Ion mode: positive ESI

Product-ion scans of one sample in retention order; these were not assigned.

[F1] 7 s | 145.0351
84.9597 999
122.0192 513
102.9702 276
120.9807 163
99.0440 125
121.9660 63
56.9652 41
97.0075 40
71.0493 39
127.0388 30

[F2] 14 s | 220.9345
82.9450 999
203.0532 563
90.9766 491
177.0611 476
160.0545 337
159.0505 250
178.0650 218
87.9770 158
62.9822 116
133.0371 115
91.9800 97
146.0686 94
164.0293 85
80.9481 82
104.9923 60
84.0812 46
92.9811 36
120.0035 30

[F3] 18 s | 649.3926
191.0401 999
135.0029 830
203.0529 412
80.9479 241
169.9862 210
191.0762 165
280.0916 153
96.9218 151
304.9753 151
104.1070 145
112.8958 141
176.0289 136
177.0243 133
114.8931 128
220.0672 72
180.0040 64
82.9448 61
178.0238 61
185.9596 59
359.0294 56
233.0511 54
353.0932 51
192.0429 48
221.0199 48
233.0872 48
150.9768 45
120.0030 44
180.8945 44
203.0155 42
162.0495 39
181.0081 38
165.0127 38
164.0296 37
198.8627 36
236.0394 32
72.9249 31

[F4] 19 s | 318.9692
203.0524 999
80.9479 874
138.9063 226
203.0149 83
154.9690 76
212.9721 67
204.0558 39
118.0861 31

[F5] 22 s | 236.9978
132.9871 999
236.9981 288
103.0130 230
146.0600 182
62.9821 116
147.0028 102
176.0658 95
156.9872 53
131.0080 51

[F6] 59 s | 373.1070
261.0545 999
279.0646 378
217.0651 173
235.0756 99
192.0331 97
215.0498 68
262.0574 47
243.0436 47
56.9654 46
174.0232 46
206.0491 41
233.0595 38
363.0181 35

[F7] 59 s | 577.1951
261.0545 999
447.1351 399
279.0634 351
217.0648 72
262.0569 62
439.8578 59
396.2282 58
342.2762 52
139.8869 50

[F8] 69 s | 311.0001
287.9843 999
224.0230 991
305.9952 385
196.0275 248
242.0332 242
206.0124 220
198.0437 211
178.0172 210
180.0329 160
288.9282 130
269.9722 41
208.0278 40
225.0259 32
132.0443 31

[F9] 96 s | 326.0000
223.0278 999
302.9833 570
241.0379 498
320.9954 291
205.0170 185
247.1179 102
298.9371 91
274.9058 83
316.9447 62
121.0646 49
105.8516 44
237.0221 41

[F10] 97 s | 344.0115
223.0277 999
302.9850 719
320.9956 539
241.0383 533
205.0178 127
89.0596 120
163.1314 77
169.1465 62
80.0434 60

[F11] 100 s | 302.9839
223.0279 999
241.0386 577
302.9852 488
205.0176 112
223.0486 84
108.0150 52
86.8901 44

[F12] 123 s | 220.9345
90.9766 999
147.0440 372
174.0553 218
174.9849 135
158.0599 74
146.0603 41
102.0918 35
144.8356 31
95.0852 31

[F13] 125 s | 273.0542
268.0491 999
232.9282 859
206.0489 800
250.9385 656
250.0385 574
84.9598 436
204.9333 398
224.0596 262
176.9380 200
158.9280 86
128.9731 78
188.0382 76
146.9840 74
177.0228 64
232.0273 64
96.9836 63
102.9701 56
214.9179 56
222.9445 55
167.0384 53
128.0271 44
192.9108 44
132.0811 41
56.9653 40
57.0346 39
63.0222 35
81.0699 32

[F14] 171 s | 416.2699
344.2124 999
416.2700 564
358.2281 354
345.2158 137
359.2298 58

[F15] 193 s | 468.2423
372.2440 999
373.2448 130
86.0965 111
275.0924 75
125.1538 62
263.2072 60
61.9243 59
60.0458 55

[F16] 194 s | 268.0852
245.0694 999
263.0798 466
227.0591 429
262.0967 94
189.0439 91
209.1178 60
246.0721 56
171.0327 37
218.1070 31

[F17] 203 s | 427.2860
384.2435 999
306.1955 329
340.1935 180
385.2462 160
369.2192 52
340.1167 50
427.2862 46
339.1145 44
192.0559 40
232.9266 37

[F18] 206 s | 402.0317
379.0159 999
361.0053 198
299.0587 145
317.0694 106
380.0195 97
397.0271 73
344.2123 59
333.0643 46
213.0061 37

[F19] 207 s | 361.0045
265.0835 999
299.0579 580
317.0690 546
361.0041 381
213.0078 108
279.1463 91
57.0881 69

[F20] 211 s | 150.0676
122.0193 999
128.0192 644
99.0033 326
100.0243 282
105.0335 198
132.0036 190
105.0032 160
146.0298 125
89.0598 122
118.0350 106
126.9721 81
150.0650 68
97.0076 47
116.9660 40
123.0136 37
113.9638 35
93.0700 35
86.9926 34
105.0699 34
105.9630 32
67.9352 31

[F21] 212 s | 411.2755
411.2758 999
366.2535 342
282.1949 198
367.2611 46
201.9115 31
399.3489 26

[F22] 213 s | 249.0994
208.0968 999
249.0992 460
193.0734 90
203.9379 83
208.9439 70
226.9554 68
149.0596 65
84.9600 61
202.1226 59
90.0110 39

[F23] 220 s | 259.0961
149.0598 999
259.0940 595
121.0648 437
165.0548 170
137.0596 111
190.9525 67
119.0490 65
213.9687 46
172.9424 45
213.0912 41
150.0629 40
113.0598 39
195.9587 32
212.0322 31
93.0694 31

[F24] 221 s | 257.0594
211.0277 999
229.0382 479
140.0682 220
193.0166 79
56.9652 77
84.9597 62
212.0308 54
234.0431 53
232.9279 49
250.9387 43
176.9385 37
89.0599 35

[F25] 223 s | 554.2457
554.2458 999
536.2278 248
518.2213 142
458.1758 85
374.8105 78
499.7231 75
165.9097 73
405.4439 72
164.8661 72
119.8355 59

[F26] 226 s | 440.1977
353.1295 999
177.0547 770
192.0567 402
265.1544 204
366.1595 158
354.1312 135
337.1319 87
440.1953 87
191.0488 84
145.0283 73
121.0271 43
381.1845 41
89.9187 37

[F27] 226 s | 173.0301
150.0142 999
122.0192 597
132.0036 184
148.9771 139
99.0033 116
130.9665 57
149.9401 42
125.9606 42
107.9506 35
130.0396 35
95.0854 31

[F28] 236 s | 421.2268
376.1691 999
140.0682 380
377.1738 133
107.9098 36

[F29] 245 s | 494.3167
358.2283 999
359.2307 120
372.2443 106

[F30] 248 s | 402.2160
402.2180 999
374.2227 435
342.1967 257
281.1284 112
250.9400 57
375.2274 40
119.8735 31
176.0802 27
83.0935 24
175.0406 23

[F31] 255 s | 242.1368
120.0443 999
242.1367 557
148.0756 485
121.0477 133
226.1099 113
149.0793 77
227.1135 34

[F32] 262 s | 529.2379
529.2377 999
328.1804 145
344.1856 101
342.1964 86
408.1489 65
343.2037 62
375.1940 43
465.2756 33
358.1917 22
300.1612 21
329.1840 17
222.1151 12
345.1884 11
332.1516 11
409.1530 8
254.1046 6
207.0920 6
314.1780 5
466.2801 5

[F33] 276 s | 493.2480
465.2525 999
447.2406 378
288.9219 218
90.9767 203
466.2565 115
429.2344 82
448.2426 61
347.0414 56
272.0074 55
54.0164 34
50.0077 33

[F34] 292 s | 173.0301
150.0142 999
122.0192 586
132.0035 162
99.0033 120
148.9770 117
130.0391 55
149.9402 48
130.9668 45
125.9610 34

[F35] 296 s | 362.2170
113.0597 999
90.9768 347
362.2133 327
158.9642 205
149.0598 100
265.0482 55
176.0252 53
166.2144 51
263.2629 49
328.7495 48
147.0102 47
138.1503 46

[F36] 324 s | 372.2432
372.2433 999
90.9765 101
105.0696 61
158.9641 17
280.1812 14
236.9077 11
212.9454 10
222.2328 9
169.8119 8
113.9760 8

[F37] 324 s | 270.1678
148.0756 999
270.1676 389
149.0792 192
254.1408 167
255.1438 65

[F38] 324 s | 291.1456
291.1471 999
245.1050 97
140.0680 85
213.0558 67

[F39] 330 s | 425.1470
90.9766 999
425.1420 811
220.9343 754
288.9214 257
80.9481 62
285.2406 57
158.9640 49
308.8155 48
319.7598 47
87.0729 46
272.7418 43

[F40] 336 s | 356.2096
90.9767 999
356.2123 992
220.9349 583
288.9227 202
80.9480 50
